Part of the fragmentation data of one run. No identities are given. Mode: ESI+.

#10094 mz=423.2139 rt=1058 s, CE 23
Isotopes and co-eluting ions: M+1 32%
89.0596   19 / 126.1005   8 / 133.0254   8 / 133.0859   12 / 136.8330   9 / 320.2946   9 / 363.7899   11 / 423.2140   1000

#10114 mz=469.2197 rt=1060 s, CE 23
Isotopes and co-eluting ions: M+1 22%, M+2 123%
75.9600   22 / 111.0062   21 / 111.8649   22 / 118.1545   25 / 164.1104   21 / 299.1253   22 / 469.2196   1000

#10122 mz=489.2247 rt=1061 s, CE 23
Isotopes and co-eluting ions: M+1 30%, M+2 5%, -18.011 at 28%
53.0021   5 / 105.0984   6 / 333.9866   6 / 418.9955   8 / 433.2502   12 / 489.2245   1000

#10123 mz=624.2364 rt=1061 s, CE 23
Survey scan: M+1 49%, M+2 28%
68.9256   839 / 84.9082   980 / 85.9506   749 / 88.0175   712 / 107.9727   890 / 136.0502   672 / 144.0966   834 / 211.9999   772 /
230.1952   751 / 234.8663   856 / 274.1582   793 / 292.0030   646 / 295.1036   1000 / 309.9577   768 / 413.3457   874 / 415.7054   756 /
527.3944   830

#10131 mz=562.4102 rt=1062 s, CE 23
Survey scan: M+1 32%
112.8532   844 / 174.9738   864 / 356.7293   856 / 422.8768   1000

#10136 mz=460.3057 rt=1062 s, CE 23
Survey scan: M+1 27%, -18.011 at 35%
68.8882   803 / 80.9483   1000 / 247.7479   840 / 263.2605   976 / 282.7964   915

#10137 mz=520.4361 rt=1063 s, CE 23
59.0479   812 / 96.1234   1000 / 115.1321   784 / 136.9395   792 / 166.1847   744 / 191.2400   783 / 224.9050   805 / 256.7643   856 /
291.0852   881 / 371.7361   789 / 385.1435   741 / 397.2950   826

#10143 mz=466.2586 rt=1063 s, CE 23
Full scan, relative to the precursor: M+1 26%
70.8942   605 / 107.9671   820 / 127.1623   646 / 220.8938   612 / 268.1845   546 / 329.1503   556 / 354.3330   724 / 381.1673   1000 /
456.0101   767 / 460.7269   755

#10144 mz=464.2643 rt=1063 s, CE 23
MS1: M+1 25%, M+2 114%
75.9425   738 / 77.9171   815 / 112.9108   867 / 123.0194   735 / 415.6884   1000

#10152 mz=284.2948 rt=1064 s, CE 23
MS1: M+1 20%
284.2946   1000

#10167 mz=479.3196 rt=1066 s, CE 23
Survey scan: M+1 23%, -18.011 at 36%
61.9211   851 / 100.0806   856 / 102.9623   921 / 245.9512   1000 / 295.1066   973 / 472.5192   977

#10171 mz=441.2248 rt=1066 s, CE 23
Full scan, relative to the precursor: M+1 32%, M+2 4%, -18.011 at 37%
441.2242   1000 / 441.2976   52

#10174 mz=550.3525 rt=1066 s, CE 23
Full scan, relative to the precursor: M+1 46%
150.0764   744 / 237.2086   847 / 256.7857   823 / 258.9691   1000 / 431.8224   767 / 454.0982   936

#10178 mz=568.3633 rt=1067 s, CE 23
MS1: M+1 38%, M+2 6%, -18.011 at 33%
71.0877   176 / 74.9880   172 / 75.0857   192 / 148.0910   182 / 300.8839   243 / 399.3521   195 / 475.3328   238 / 483.2703   1000 /
543.3519   206

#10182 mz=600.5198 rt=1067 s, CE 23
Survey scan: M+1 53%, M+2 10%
92.2816   709 / 99.4004   891 / 140.1228   801 / 160.0938   700 / 167.2994   1000 / 192.3004   866 / 343.8465   844

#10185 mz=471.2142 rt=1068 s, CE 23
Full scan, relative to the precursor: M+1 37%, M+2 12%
129.9173   26 / 223.8849   21 / 268.1330   24 / 424.4024   23 / 471.2140   1000

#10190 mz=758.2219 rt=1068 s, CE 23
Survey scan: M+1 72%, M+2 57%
89.0610   41 / 94.9716   39 / 149.0450   109 / 167.0551   87 / 221.0841   214 / 225.0432   102 / 239.0951   223 / 263.8444   39 /
280.0477   39 / 281.0509   510 / 295.1049   80 / 299.0616   1000 / 341.0193   111 / 355.0699   539 / 359.0284   451 / 371.1988   42 /
408.2823   44 / 415.0371   468 / 429.0890   652 / 503.1075   589 / 758.2225   123

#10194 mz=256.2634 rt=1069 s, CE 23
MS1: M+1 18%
256.1861   9 / 256.2633   1000

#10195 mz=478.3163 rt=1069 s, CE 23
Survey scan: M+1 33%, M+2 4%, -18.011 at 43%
54.8980   898 / 150.1863   925 / 330.8734   879 / 415.0662   1000

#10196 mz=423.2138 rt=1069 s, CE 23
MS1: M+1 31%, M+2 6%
55.0659   9 / 89.0595   16 / 125.1177   8 / 133.0863   9 / 177.1121   9 / 213.9810   8 / 262.2486   9 / 334.7216   9 /
423.2141   1000

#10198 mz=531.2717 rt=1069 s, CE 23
80.9478   29 / 274.8087   30 / 281.2731   27 / 370.3064   35 / 378.2969   29 / 395.4568   24 / 531.2715   1000

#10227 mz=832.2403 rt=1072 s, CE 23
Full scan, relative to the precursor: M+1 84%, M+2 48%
103.8638   81 / 113.1532   64 / 202.0885   120 / 221.0845   157 / 233.7455   67 / 239.0946   203 / 281.0515   142 / 299.0626   279 /
355.0700   1000 / 415.0365   143 / 429.0880   114 / 503.1090   123 / 652.2429   74 / 735.7756   64 / 767.2397   71 / 798.7518   66

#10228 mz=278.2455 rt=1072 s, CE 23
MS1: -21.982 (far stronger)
127.0202   165 / 136.0847   186 / 149.0235   410 / 278.2452   1000

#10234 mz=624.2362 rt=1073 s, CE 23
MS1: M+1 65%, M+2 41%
199.1880   960 / 214.8157   947 / 236.0561   883 / 267.0115   1000 / 327.3707   950 / 518.1374   866

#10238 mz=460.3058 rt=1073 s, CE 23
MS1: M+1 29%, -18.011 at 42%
81.0378   662 / 82.9448   1000 / 93.1265   752 / 202.0656   965 / 349.2170   783

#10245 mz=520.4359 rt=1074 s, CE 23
61.0198   895 / 88.0032   980 / 107.0849   808 / 147.8974   935 / 176.8693   886 / 227.0641   892 / 444.9197   1000 / 446.9146   888

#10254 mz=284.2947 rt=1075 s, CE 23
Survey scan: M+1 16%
284.2946   1000

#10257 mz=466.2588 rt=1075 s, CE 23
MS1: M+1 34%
57.9069   822 / 82.0033   1000 / 107.9666   845 / 157.0619   884 / 223.8148   774

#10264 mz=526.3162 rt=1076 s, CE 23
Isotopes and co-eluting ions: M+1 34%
72.9012   100 / 100.0254   92 / 107.9668   195 / 139.8851   76 / 156.1855   89 / 175.0529   92 / 224.7840   86 / 294.7512   85 /
327.2010   199 / 385.9385   88 / 441.1888   146 / 441.2242   1000

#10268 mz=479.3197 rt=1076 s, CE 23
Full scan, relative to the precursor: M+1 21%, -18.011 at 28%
93.9505   820 / 121.9818   1000 / 142.8230   870 / 233.1662   884

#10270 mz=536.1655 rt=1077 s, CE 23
61.0389   306 / 104.1425   292 / 202.8106   299 / 203.0705   292 / 281.0512   492 / 292.9601   296 / 299.0616   1000 / 415.0364   704 /
503.1089   384

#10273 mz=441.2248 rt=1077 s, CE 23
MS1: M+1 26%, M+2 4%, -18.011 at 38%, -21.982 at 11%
441.2243   1000 / 441.2973   54

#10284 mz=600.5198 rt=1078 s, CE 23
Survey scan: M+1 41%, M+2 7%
71.3085   785 / 74.3080   766 / 107.2322   799 / 111.1998   918 / 153.1590   836 / 156.2193   735 / 163.4135   820 / 285.1411   851 /
314.4728   807 / 415.2552   1000

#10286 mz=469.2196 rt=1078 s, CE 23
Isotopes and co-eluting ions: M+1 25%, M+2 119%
112.1325   20 / 344.9168   24 / 368.2981   22 / 372.8566   22 / 469.2196   1000

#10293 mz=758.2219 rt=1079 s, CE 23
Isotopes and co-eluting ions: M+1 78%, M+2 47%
114.0854   43 / 127.9526   37 / 149.0451   113 / 167.0559   110 / 221.0845   144 / 225.0435   91 / 239.0950   224 / 257.2675   39 /
277.0612   41 / 281.0513   356 / 285.0092   62 / 295.1031   95 / 299.0617   1000 / 300.8501   44 / 341.0187   96 / 355.0698   448 /
359.0284   363 / 415.0364   331 / 419.0005   45 / 429.0884   597 / 503.1068   565 / 510.1098   45 / 758.2199   50

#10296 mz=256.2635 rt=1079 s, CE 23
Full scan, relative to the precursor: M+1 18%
256.1862   8 / 256.2632   1000

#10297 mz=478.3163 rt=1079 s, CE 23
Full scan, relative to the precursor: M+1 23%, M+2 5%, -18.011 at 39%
116.1277   823 / 159.8486   948 / 248.7293   1000 / 342.2136   790

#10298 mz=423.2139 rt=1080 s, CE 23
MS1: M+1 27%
59.0109   9 / 78.0825   8 / 89.0597   21 / 104.9434   9 / 133.0858   19 / 379.1912   9 / 423.2136   1000

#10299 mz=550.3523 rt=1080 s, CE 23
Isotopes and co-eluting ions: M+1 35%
255.0658   850 / 380.1873   1000 / 420.3158   987

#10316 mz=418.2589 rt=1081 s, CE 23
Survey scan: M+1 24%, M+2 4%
51.9461   1000 / 85.0738   733 / 227.1147   860 / 271.1488   844 / 280.0718   799 / 292.3653   777 / 305.6927   904 / 418.2576   938

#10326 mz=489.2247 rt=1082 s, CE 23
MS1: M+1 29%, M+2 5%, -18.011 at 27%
99.0878   6 / 110.9361   6 / 115.8869   5 / 121.8627   5 / 128.8296   6 / 146.0207   6 / 209.7676   6 / 262.3206   6 /
343.9464   6 / 375.1327   6 / 377.1880   12 / 418.9948   9 / 433.2493   13 / 489.2245   1000

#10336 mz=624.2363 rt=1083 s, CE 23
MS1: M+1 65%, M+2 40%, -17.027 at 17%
68.9839   838 / 75.9188   855 / 169.1843   831 / 217.9207   957 / 404.1871   851 / 414.7317   1000 / 481.5371   887

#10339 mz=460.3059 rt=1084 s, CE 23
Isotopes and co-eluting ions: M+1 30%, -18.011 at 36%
60.1752   851 / 61.2056   709 / 65.2742   975 / 75.2334   786 / 94.7134   784 / 99.3048   913 / 136.8317   911 / 153.2734   727 /
295.3673   1000

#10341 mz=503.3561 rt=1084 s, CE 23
81.9844   231 / 83.9529   205 / 94.0824   223 / 94.0861   205 / 113.8733   210 / 121.9729   195 / 144.0614   189 / 149.0446   287 /
181.8947   210 / 225.2822   230 / 299.0620   1000 / 359.0301   193 / 415.0369   849 / 417.1808   208

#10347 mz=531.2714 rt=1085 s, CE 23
57.6447   33 / 66.9160   27 / 69.2202   30 / 92.1656   26 / 106.3167   26 / 147.4367   31 / 154.2685   27 / 191.8113   30 /
194.4559   40 / 531.2717   1000

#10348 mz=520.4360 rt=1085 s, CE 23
59.7424   808 / 68.4441   862 / 110.1681   1000 / 216.7653   894 / 231.3109   772 / 284.7358   869 / 486.5872   902

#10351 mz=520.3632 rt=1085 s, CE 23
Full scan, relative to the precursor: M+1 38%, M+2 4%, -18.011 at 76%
93.9888   948 / 209.1161   804 / 248.7218   916 / 259.8999   1000 / 452.3111   942 / 508.9297   908

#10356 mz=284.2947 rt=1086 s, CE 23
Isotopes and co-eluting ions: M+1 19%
284.2945   1000

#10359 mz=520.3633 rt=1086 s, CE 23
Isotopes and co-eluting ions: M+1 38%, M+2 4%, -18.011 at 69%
87.9793   781 / 91.8775   907 / 98.9491   1000 / 152.1781   909 / 180.0529   997 / 231.8358   951 / 248.1491   808

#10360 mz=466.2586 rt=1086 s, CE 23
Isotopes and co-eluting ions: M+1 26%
107.9669   1000 / 127.9929   348 / 133.0860   446 / 145.9179   347 / 172.0379   348 / 202.0657   628 / 209.7792   473 / 267.9399   332 /
381.1684   879 / 431.2550   390

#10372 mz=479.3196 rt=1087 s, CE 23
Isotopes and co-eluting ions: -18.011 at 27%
56.4085   757 / 83.4636   826 / 144.7561   865 / 153.6876   1000 / 244.9783   800 / 255.0572   857 / 279.5970   917 / 294.3903   803 /
310.1592   857

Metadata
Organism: Homo sapiens
Instrument: Thermo Orbitrap Exploris 240
Preparation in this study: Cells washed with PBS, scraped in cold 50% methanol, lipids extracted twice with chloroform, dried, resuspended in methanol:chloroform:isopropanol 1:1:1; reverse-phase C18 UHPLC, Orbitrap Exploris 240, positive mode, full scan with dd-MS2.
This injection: strain: HFF-hTERT fibroblasts; time: 24 hours post infection; treatment: mock infection; material: cultured fibroblast cells; chromatography: Reversed phase; Phenomenex Kinetex C18 (100 x 2.1mm,2.6um)
Title: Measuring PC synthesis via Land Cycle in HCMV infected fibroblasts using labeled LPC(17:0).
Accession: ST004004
